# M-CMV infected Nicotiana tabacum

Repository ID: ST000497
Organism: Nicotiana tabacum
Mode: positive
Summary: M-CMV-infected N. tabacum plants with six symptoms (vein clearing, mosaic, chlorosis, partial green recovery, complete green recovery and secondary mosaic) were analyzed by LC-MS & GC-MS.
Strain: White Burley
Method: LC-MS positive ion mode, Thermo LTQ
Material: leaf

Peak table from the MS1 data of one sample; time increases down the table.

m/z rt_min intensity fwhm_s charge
591.6 6.03 7.9e4 2 1
449.2 6.03 6.9e4 2 1
376.3 6.04 4.7e6 2 1
739.0 6.04 4.0e6 2 1
381.5 6.04 3.0e6 2 1
738.1 6.04 4.9e5 2 -
359.3 6.04 4.5e5 2 1
341.5 6.04 9.6e4 2 1
888.2 6.05 8.7e4 3 -
775.8 6.06 6.7e5 6 1
801.8 6.08 1.9e6 3 1
890.4 6.08 1.8e5 11 -
593.6 6.09 3.0e5 2 1
796.5 6.09 2.6e5 4 1
965.9 6.09 3.8e5 2 1
951.8 6.09 7.9e4 2 1
803.8 6.11 4.5e5 5 -
809.5 6.11 1.3e5 3 -
805.7 6.11 6.4e6 3 -
417.5 6.11 5.8e5 2 1
810.2 6.11 5.1e5 2 -
395.3 6.12 1.1e7 2 1
811.2 6.12 4.6e6 2 1
808.1 6.12 3.2e5 2 -
411.8 6.12 3.2e5 3 -
826.7 6.12 1.9e5 2 1
805.0 6.13 2.7e6 3 -
410.7 6.13 1.1e5 3 -
589.6 6.16 4.7e5 3 1
906.1 6.16 6.9e4 5 1
966.9 6.16 1.5e5 4 1
609.8 6.16 1.5e5 5 -
960.4 6.16 9.9e4 5 1
890.5 6.17 1.9e5 10 -
608.5 6.17 1.3e5 4 -
610.5 6.18 8.3e5 6 1
888.5 6.18 1.2e5 8 -
615.7 6.19 9.6e4 5 1
931.8 6.22 6.7e5 2 1
914.5 6.22 1.0e5 10 1
926.5 6.23 3.6e5 2 1
891.5 6.23 8.8e4 10 -
925.8 6.23 7.4e4 3 -
889.7 6.24 1.1e5 3 -
800.5 6.24 1.0e5 5 1
913.7 6.24 7.8e4 4 -
160.9 6.25 8.5e4 11 -
805.8 6.25 6.5e4 6 1
769.8 6.26 9.2e4 2 1
764.4 6.26 8.5e4 2 1
880.0 6.28 6.5e4 11 1
96.0 6.32 3.1e5 7 -
198.9 6.32 8.4e4 18 -
182.0 6.38 8.9e4 8 -
95.5 6.39 6.4e4 3 -
96.8 6.39 8.6e5 15 1
195.9 6.44 2.0e5 21 -
304.1 6.45 9.6e4 34 -
198.1 6.45 7.1e4 31 -
195.2 6.49 7.5e4 11 -
